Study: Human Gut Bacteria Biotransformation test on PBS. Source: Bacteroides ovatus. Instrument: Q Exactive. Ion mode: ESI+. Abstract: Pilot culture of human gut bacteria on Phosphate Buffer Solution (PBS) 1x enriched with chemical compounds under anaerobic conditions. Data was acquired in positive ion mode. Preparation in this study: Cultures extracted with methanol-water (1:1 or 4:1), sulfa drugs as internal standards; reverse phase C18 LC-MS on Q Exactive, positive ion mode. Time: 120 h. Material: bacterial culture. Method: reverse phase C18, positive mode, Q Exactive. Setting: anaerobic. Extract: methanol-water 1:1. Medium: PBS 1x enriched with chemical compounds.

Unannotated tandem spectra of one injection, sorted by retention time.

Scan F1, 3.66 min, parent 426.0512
strong (>30%): 237.956 246.993 343.998
medium (5-30%): 194.974 223.976 241.987 265.004 314.995 316.003 334.013 385.024 403.036
weak (<5%): 217.989

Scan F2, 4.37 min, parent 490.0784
strong (>30%): 382.036 400.047
medium (5-30%): 73.940 158.084 173.071 175.993 185.095 190.782 213.090 291.034 327.030 332.018 353.033

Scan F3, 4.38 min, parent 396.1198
strong (>30%): 243.088 377.146 396.117
medium (5-30%): 69.034 91.889 98.976 317.056 331.073 335.066 341.056 355.071 359.064 373.083 378.152

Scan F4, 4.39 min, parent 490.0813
strong (>30%): 382.036 400.046
medium (5-30%): 91.888 158.084 185.095 190.074 213.090 215.979 267.277 325.188 332.021 350.035 353.033 446.522

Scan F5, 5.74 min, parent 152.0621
strong (>30%): 88.004 97.010 152.063
medium (5-30%): 78.999 111.020 115.964 133.975 138.980
weak (<5%): 100.014

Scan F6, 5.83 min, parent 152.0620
strong (>30%): 88.004 97.010 152.062
medium (5-30%): 78.999 100.015 111.020 115.964 133.975 138.980
weak (<5%): 116.972

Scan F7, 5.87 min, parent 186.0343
strong (>30%): 163.018 181.029
medium (5-30%): 121.008 139.018
weak (<5%): 72.081 115.124 186.035

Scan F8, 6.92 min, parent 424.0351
strong (>30%): 217.990 341.983 359.993 378.004 401.020
medium (5-30%): 194.974 236.248 237.958 286.275 295.975 323.972 340.974 358.985 383.010

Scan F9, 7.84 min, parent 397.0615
strong (>30%): 120.057 233.997 236.985
medium (5-30%): 192.995 220.990 252.008 254.995 314.024 356.033
weak (<5%): 248.984 253.987 296.012 374.048

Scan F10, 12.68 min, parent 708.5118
strong (>30%): 383.141 439.203 495.266 551.329
medium (5-30%): 57.070 327.079 607.390 663.455
weak (<5%): 55.027 55.030 147.118 286.183 515.521 562.257

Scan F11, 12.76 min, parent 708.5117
strong (>30%): 383.141 439.203 495.266 551.329 607.390
medium (5-30%): 57.070 327.079 663.454
weak (<5%): 55.030 383.093 495.340

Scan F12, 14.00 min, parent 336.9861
strong (>30%): 104.992 186.995
medium (5-30%): 90.977 172.980 254.983 268.998

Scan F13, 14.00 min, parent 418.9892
strong (>30%): 104.992 186.995
medium (5-30%): 90.977 172.980 254.983 268.999

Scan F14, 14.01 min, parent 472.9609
strong (>30%): 104.992 172.980 186.995 254.983
medium (5-30%): 90.977 158.964 240.967 268.999

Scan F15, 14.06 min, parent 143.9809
strong (>30%): 120.965
medium (5-30%): 61.928 70.013 79.018 88.023 102.954 143.981
weak (<5%): 130.961

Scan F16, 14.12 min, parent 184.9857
strong (>30%): 120.965 143.981
medium (5-30%): 102.954 102.968 114.956 115.964 116.972 117.980 161.970
weak (<5%): 61.928 132.967 138.990

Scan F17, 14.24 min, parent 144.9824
strong (>30%): 81.015 121.966
medium (5-30%): 62.930 72.009 90.020 100.112 103.956 122.019 144.982
weak (<5%): 60.958

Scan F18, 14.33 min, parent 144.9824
strong (>30%): 81.015 121.966
medium (5-30%): 62.930 72.009 90.020 100.112 103.956 122.019 144.982
weak (<5%): 60.958

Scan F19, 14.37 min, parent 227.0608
strong (>30%): 163.018 181.029
medium (5-30%): 186.034
weak (<5%): 121.008 145.007
